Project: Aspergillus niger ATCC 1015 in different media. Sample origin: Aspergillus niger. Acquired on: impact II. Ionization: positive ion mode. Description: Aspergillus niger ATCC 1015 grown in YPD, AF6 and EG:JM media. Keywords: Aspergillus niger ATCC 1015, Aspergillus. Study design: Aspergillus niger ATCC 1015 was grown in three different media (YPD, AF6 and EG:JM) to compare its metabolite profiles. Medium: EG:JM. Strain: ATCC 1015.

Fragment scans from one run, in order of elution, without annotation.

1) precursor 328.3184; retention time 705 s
(109.096 884)
(119.080 1883)
(121.095 1850)
(123.111 1203)
(133.096 2712)
(135.075 918)
(135.111 1471)
(137.090 1838)
(137.127 795)
(139.106 956)
(142.117 991)
(147.111 3576)
(149.127 1749)
(151.106 1727)
(155.100 857)
(161.127 1623)
(163.142 1659)
(165.122 2425)
(167.988 1027)
(175.143 1203)
(179.137 2347)
(186.216 3664)
(202.858 828)
(215.885 4130)
(217.881 2048)
(227.195 761)
(230.860 1628)
(233.895 804)
(235.891 889)
(240.265 1063)
(245.222 1183)
(265.250 944)
(270.277 2607)
(284.292 2115)
(310.309 1097)
(326.376 9999)

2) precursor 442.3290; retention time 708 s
(133.080 1135)
(149.127 698)
(155.101 1666)
(156.132 6152)
(158.006 1138)
(158.147 1066)
(170.006 1201)
(170.112 1149)
(172.000 814)
(172.021 675)
(172.128 1055)
(177.085 681)
(177.106 974)
(184.164 3017)
(200.159 911)
(200.197 1044)
(202.176 728)
(239.144 1503)
(247.202 980)
(256.261 972)
(261.216 786)
(270.240 1237)
(279.228 869)
(282.276 747)
(302.243 1024)
(340.317 819)
(352.677 9999)
(353.178 5263)
(353.675 3081)
(354.176 2912)
(354.675 1362)
(385.263 806)
(396.382 1013)
(438.467 1057)
(440.316 1132)
(442.323 936)

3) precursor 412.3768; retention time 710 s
(156.133 9999)
(157.136 787)
(174.144 837)
(214.176 1113)
(270.239 1186)

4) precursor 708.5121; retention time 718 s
(291.229 401)
(311.292 403)
(366.260 508)
(495.266 3706)
(496.269 1067)
(551.329 8900)
(552.332 3369)
(553.335 740)
(607.392 9999)
(608.395 4079)
(609.398 949)
(663.455 3840)
(664.458 1933)
(665.462 455)

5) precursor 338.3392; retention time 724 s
(119.080 1388)
(121.096 2295)
(123.111 1227)
(131.080 1634)
(133.096 1276)
(135.111 4780)
(149.090 2120)
(149.127 2231)
(151.105 1820)
(153.122 1631)
(154.118 1626)
(159.111 1592)
(161.126 1518)
(169.118 1237)
(170.005 1378)
(173.127 1494)
(175.143 1315)
(179.101 1310)
(183.133 1227)
(206.110 2314)
(220.126 9999)
(221.128 1222)
(233.223 1994)
(240.228 2198)
(243.206 1587)
(256.260 1965)
(261.217 3203)
(278.244 3401)
(279.231 1747)
(280.261 2334)
(284.291 1980)
(295.271 2241)
(296.289 1465)
(296.327 1280)
(297.289 1990)
(336.248 5097)

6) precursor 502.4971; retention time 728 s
(239.233 788)
(256.260 934)
(266.281 2785)
(267.285 514)
(268.297 9999)
(269.300 966)

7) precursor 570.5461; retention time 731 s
(283.260 9936)
(284.263 1988)
(284.292 695)
(311.292 9999)
(312.295 2189)
(341.303 710)
(433.245 626)
(435.241 408)
(570.546 1509)

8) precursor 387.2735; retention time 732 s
(144.133 822)
(145.136 689)
(195.118 586)
(204.996 548)
(208.991 832)
(223.007 532)
(226.212 419)
(231.011 415)
(233.028 958)
(237.110 509)
(241.018 2724)
(243.014 1154)
(247.043 710)
(261.217 521)
(263.233 545)
(267.265 547)
(280.260 900)
(282.276 440)
(303.302 1212)
(321.312 2253)
(322.315 759)
(324.324 621)
(338.340 6938)
(339.343 1599)
(341.197 1374)
(341.303 4616)
(342.200 413)
(342.305 980)
(343.192 528)
(359.208 586)
(383.311 446)
(383.370 5888)
(384.374 1863)
(385.291 9999)
(387.270 562)

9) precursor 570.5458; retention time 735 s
(283.260 9926)
(284.263 2003)
(284.292 489)
(311.292 9999)
(312.295 2093)
(570.546 1618)

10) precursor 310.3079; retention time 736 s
(114.086 1501)
(121.095 5146)
(123.111 2047)
(125.090 1992)
(131.079 1601)
(133.095 2137)
(135.111 6508)
(139.106 2405)
(145.095 1594)
(147.111 1999)
(149.090 2759)
(149.127 4260)
(151.105 1544)
(153.121 2450)
(155.101 1514)
(159.111 1380)
(161.127 1484)
(163.106 2203)
(163.143 2741)
(165.121 3300)
(169.117 2265)
(179.138 2851)
(181.152 1426)
(183.132 2057)
(247.202 9999)
(248.205 2173)
(256.259 2258)
(268.259 1634)
(268.297 7607)
(269.299 1476)
(270.277 3195)
(275.197 2329)
(277.214 1601)
(292.297 2073)
(293.209 1971)
(310.308 2719)

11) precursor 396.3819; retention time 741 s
(156.133 2723)
(158.148 9999)
(159.151 1110)
(256.260 6087)
(257.263 1059)
(396.382 2782)

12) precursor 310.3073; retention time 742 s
(114.085 1248)
(119.080 1316)
(121.095 3520)
(125.090 2430)
(133.095 2629)
(135.111 3686)
(137.090 1058)
(139.105 1737)
(145.095 2457)
(147.112 1258)
(149.091 2492)
(149.127 3589)
(151.107 1185)
(153.122 1737)
(155.101 1402)
(159.111 1017)
(163.107 2802)
(163.142 1079)
(165.122 2264)
(167.138 1302)
(169.117 2800)
(177.122 1142)
(179.137 2199)
(181.116 1307)
(193.117 1462)
(193.155 1180)
(195.132 1356)
(247.202 9999)
(248.205 1794)
(256.259 2215)
(266.280 1166)
(268.296 5356)
(270.276 3942)
(275.198 1792)
(293.208 1639)
(310.307 3286)

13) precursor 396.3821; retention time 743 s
(156.133 906)
(158.148 9999)
(159.152 972)
(256.260 4286)
(257.264 731)
(396.382 3034)

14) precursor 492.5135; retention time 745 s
(239.233 594)
(242.280 608)
(254.281 7323)
(255.284 1383)
(256.260 886)
(268.297 3757)
(269.300 752)
(478.498 398)
(492.514 9999)

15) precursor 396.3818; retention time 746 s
(156.133 572)
(158.148 9999)
(159.152 1105)
(256.260 3663)
(257.264 651)
(396.382 3039)

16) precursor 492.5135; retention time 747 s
(239.233 545)
(242.281 530)
(254.281 7607)
(255.284 1324)
(256.260 881)
(268.297 3564)
(269.300 751)
(478.498 336)
(492.514 9999)

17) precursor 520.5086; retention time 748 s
(182.185 771)
(198.181 582)
(256.260 406)
(266.281 1050)
(268.297 9999)
(269.300 1931)
(280.260 1573)
(282.276 8305)
(282.312 1102)
(283.280 1540)
(284.291 1677)
(347.174 604)
(504.514 1252)
(505.516 411)
(517.371 1429)
(518.374 446)
(520.509 2053)

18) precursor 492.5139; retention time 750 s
(239.233 527)
(254.281 7724)
(255.284 1351)
(256.260 758)
(268.297 3542)
(269.300 728)
(478.498 336)
(492.514 9999)

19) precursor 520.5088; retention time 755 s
(154.154 523)
(156.133 492)
(170.149 661)
(172.164 487)
(184.164 497)
(239.233 418)
(256.260 548)
(266.281 1277)
(268.297 6044)
(269.300 1180)
(280.261 1512)
(282.276 9999)
(282.313 855)
(283.280 1837)
(284.291 1627)
(347.175 635)
(394.403 444)
(396.382 488)
(410.398 623)
(504.514 2824)
(505.517 990)
(517.371 806)
(520.509 1440)

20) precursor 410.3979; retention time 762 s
(156.133 1476)
(172.164 9999)
(173.168 1094)
(174.143 1026)
(256.260 592)
(410.398 1631)

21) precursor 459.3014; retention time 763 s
(235.048 3413)
(236.051 454)
(291.112 9999)
(292.115 1692)
(347.175 9164)
(348.179 2048)
(457.350 2766)

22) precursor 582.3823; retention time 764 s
(122.091 4287)
(124.081 9999)
(125.083 665)
(133.080 1171)
(177.107 1075)
(266.281 857)
(282.277 967)
(283.261 417)
(288.251 460)
(296.256 528)
(298.308 5512)
(299.311 1117)
(311.292 4956)
(312.296 1199)
(318.238 626)
(347.175 2510)
(348.177 592)
(371.227 1069)
(396.383 485)
(403.238 871)
(474.314 1904)
(475.315 449)
(504.515 999)
(530.376 949)
(579.352 4682)
(579.496 929)
(580.354 2154)
(580.582 605)

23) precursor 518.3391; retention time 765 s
(154.153 767)
(158.148 420)
(170.148 1115)
(172.164 721)
(239.233 441)
(256.259 689)
(266.281 1625)
(268.297 3064)
(269.300 451)
(280.260 701)
(282.276 9999)
(282.313 818)
(283.280 1996)
(284.292 2103)
(291.112 2097)
(347.175 9828)
(348.179 2106)
(380.387 699)
(392.388 494)
(394.403 809)
(396.382 889)
(403.239 2296)
(404.242 646)
(408.382 472)
(410.398 1022)
(504.514 1349)
(515.356 441)

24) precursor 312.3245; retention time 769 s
(119.081 343)
(121.096 492)
(123.074 310)
(123.112 348)
(125.089 348)
(131.080 485)
(133.095 397)
(135.111 741)
(137.090 384)
(145.096 582)
(149.091 555)
(149.127 737)
(151.106 448)
(155.101 525)
(159.111 336)
(161.127 324)
(163.106 526)
(165.085 317)
(165.122 671)
(169.117 449)
(173.128 368)
(179.138 845)
(193.154 628)
(243.208 357)
(247.202 3401)
(248.206 612)
(251.196 312)
(255.228 1404)
(256.260 557)
(268.298 600)
(270.277 787)
(275.197 741)
(277.213 324)
(293.207 499)
(310.308 445)
(312.324 9999)

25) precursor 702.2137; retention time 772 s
(122.090 627)
(133.080 1771)
(177.107 1571)
(205.102 662)
(207.028 624)
(223.060 2585)
(224.060 574)
(247.202 1122)
(266.996 1065)
(267.996 495)
(281.049 2514)
(282.049 1205)
(283.045 582)
(283.260 422)
(285.007 684)
(291.229 1367)
(297.080 896)
(299.059 1209)
(341.016 2917)
(341.263 881)
(342.017 1247)
(343.014 693)
(355.068 9999)
(356.069 4231)
(357.066 2049)
(359.027 1689)
(360.027 531)
(371.101 1203)
(372.100 517)
(429.090 1853)
(430.089 580)
(431.088 751)
(506.528 579)
(551.329 681)
(605.421 647)
(607.393 482)

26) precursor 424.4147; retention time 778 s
(133.079 599)
(184.021 540)
(184.165 1006)
(184.201 485)
(186.180 9999)
(187.184 1008)
(195.118 416)
(256.260 2484)
(257.264 530)
(341.263 484)
(421.206 432)
(424.414 1286)

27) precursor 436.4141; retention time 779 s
(133.080 1135)
(151.091 504)
(154.117 1041)
(158.148 656)
(170.005 923)
(177.107 1119)
(184.164 511)
(195.118 586)
(198.181 9999)
(199.184 1416)
(200.196 2790)
(227.195 506)
(239.145 1756)
(244.260 824)
(352.176 643)
(396.383 651)
(433.255 1583)
(433.283 876)

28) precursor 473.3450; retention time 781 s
(133.079 86)
(142.116 87)
(149.127 58)
(158.006 62)
(161.102 63)
(170.005 77)
(172.000 64)
(172.109 90)
(177.107 64)
(186.181 60)
(196.089 105)
(215.175 60)
(220.127 66)
(227.197 70)
(234.219 78)
(236.233 66)
(238.249 560)
(239.251 58)
(240.265 1435)
(256.260 301)
(268.297 556)
(270.240 180)
(271.242 100)
(311.292 107)
(347.176 228)
(348.179 63)
(469.314 63)
(469.350 59)
(469.386 145)
(470.386 112)
(470.473 71)
(471.292 374)
(471.329 1014)
(471.365 312)
(473.345 9999)

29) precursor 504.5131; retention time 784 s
(239.233 682)
(256.260 778)
(266.281 1138)
(268.297 9999)
(269.300 1810)

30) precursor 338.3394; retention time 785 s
(114.085 2425)
(121.096 3811)
(123.112 2695)
(125.091 3398)
(135.111 9999)
(139.105 4321)
(142.116 2016)
(149.126 7426)
(153.122 4021)
(159.111 1506)
(163.142 5527)
(167.138 1932)
(169.118 1932)
(177.159 2646)
(181.154 2347)
(195.169 1566)
(205.191 2160)
(219.206 1963)
(220.126 3979)
(233.223 2754)
(240.264 1549)
(251.233 1699)
(256.260 2263)
(261.218 3337)
(278.245 1998)
(279.231 1788)
(280.262 2497)
(295.271 1644)
(296.290 2534)
(296.328 4316)
(297.332 2191)
(303.302 1615)
(320.330 1597)
(321.312 1909)
(336.248 2700)
(338.340 3608)

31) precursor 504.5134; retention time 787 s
(239.233 806)
(256.260 940)
(266.281 2763)
(267.285 532)
(268.297 9999)
(269.300 1822)
(504.514 790)

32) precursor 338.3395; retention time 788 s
(121.096 4697)
(125.089 4558)
(131.079 2539)
(133.094 2359)
(135.111 9999)
(137.126 1966)
(139.106 7011)
(149.127 5048)
(153.121 7450)
(159.110 4282)
(161.128 1827)
(163.106 1764)
(163.141 1753)
(167.138 2136)
(169.116 4133)
(170.006 1838)
(177.159 1806)
(183.132 1933)
(195.169 2274)
(198.180 1998)
(206.111 5727)
(220.127 9276)
(233.221 3008)
(237.218 1786)
(251.231 1753)
(256.260 2732)
(261.217 5620)
(278.244 3740)
(279.229 3591)
(280.260 3039)
(294.313 1913)
(295.271 1700)
(296.329 7651)
(320.330 2401)
(336.247 5527)
(338.339 2954)

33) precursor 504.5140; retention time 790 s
(239.233 884)
(256.260 1073)
(266.281 4221)
(267.284 810)
(268.297 9999)
(269.300 1822)
(504.514 1173)

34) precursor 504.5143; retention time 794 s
(239.233 820)
(256.260 982)
(266.281 3330)
(267.285 652)
(268.297 9999)
(269.300 1781)
(504.514 983)

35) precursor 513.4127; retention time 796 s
(133.080 859)
(134.083 146)
(170.112 195)
(177.107 724)
(226.249 245)
(240.237 151)
(254.281 207)
(256.260 149)
(257.263 143)
(263.234 142)
(268.297 298)
(269.300 1034)
(270.303 1135)
(271.307 366)
(277.213 143)
(278.243 173)
(280.262 581)
(283.172 471)
(327.200 573)
(341.304 413)
(347.175 413)
(385.290 153)
(403.238 138)
(509.544 3425)
(510.507 144)
(510.549 1135)
(511.398 493)
(511.554 154)
(513.414 9999)

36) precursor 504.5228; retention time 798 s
(239.233 786)
(256.260 922)
(264.266 401)
(266.281 2363)
(267.285 464)
(268.297 9999)
(269.300 1836)

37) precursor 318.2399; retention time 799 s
(123.073 1368)
(142.116 1317)
(155.990 1769)
(158.003 1852)
(167.989 1317)
(170.006 3118)
(171.013 2551)
(183.996 4670)
(184.022 2222)
(185.028 1811)
(185.994 1255)
(188.016 1605)
(198.037 2325)
(199.045 2592)
(200.055 1461)
(210.049 1687)
(212.054 2016)
(219.170 3271)
(224.054 1420)
(226.045 1821)
(226.069 1625)
(240.086 1759)
(241.091 1378)
(242.101 1430)
(254.105 1358)
(255.108 1852)
(255.228 9999)
(269.121 1265)
(278.116 1348)
(308.164 1533)
(310.181 2150)
(311.171 1348)
(315.175 8312)
(316.178 1739)
(316.213 1903)
(318.237 8171)

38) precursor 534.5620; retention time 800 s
(239.234 439)
(254.280 287)
(256.260 355)
(268.297 701)
(278.246 244)
(280.261 369)
(282.276 243)
(294.312 269)
(296.255 420)
(296.329 5922)
(297.332 1156)
(298.271 487)
(363.788 274)
(408.786 280)
(531.388 5488)
(532.390 1946)
(534.562 9999)

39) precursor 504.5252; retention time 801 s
(239.233 835)
(256.260 990)
(264.265 484)
(266.281 2693)
(267.285 513)
(268.297 9999)
(269.300 1832)

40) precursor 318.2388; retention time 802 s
(133.094 1139)
(143.989 1184)
(158.006 1228)
(159.985 1440)
(164.137 1378)
(169.982 1263)
(170.006 2562)
(171.013 2757)
(171.998 1573)
(173.006 1281)
(183.169 1193)
(183.997 2234)
(184.020 1573)
(185.028 2783)
(197.030 1281)
(198.037 1714)
(199.046 1210)
(200.051 1122)
(212.055 1440)
(213.062 2050)
(219.170 2155)
(226.044 1599)
(226.069 2607)
(240.083 1184)
(255.107 1502)
(255.229 6219)
(256.260 1387)
(283.142 1166)
(297.160 1581)
(309.156 1166)
(310.180 1281)
(315.175 7224)
(316.176 1581)
(316.213 1369)
(316.296 1414)
(318.238 9999)
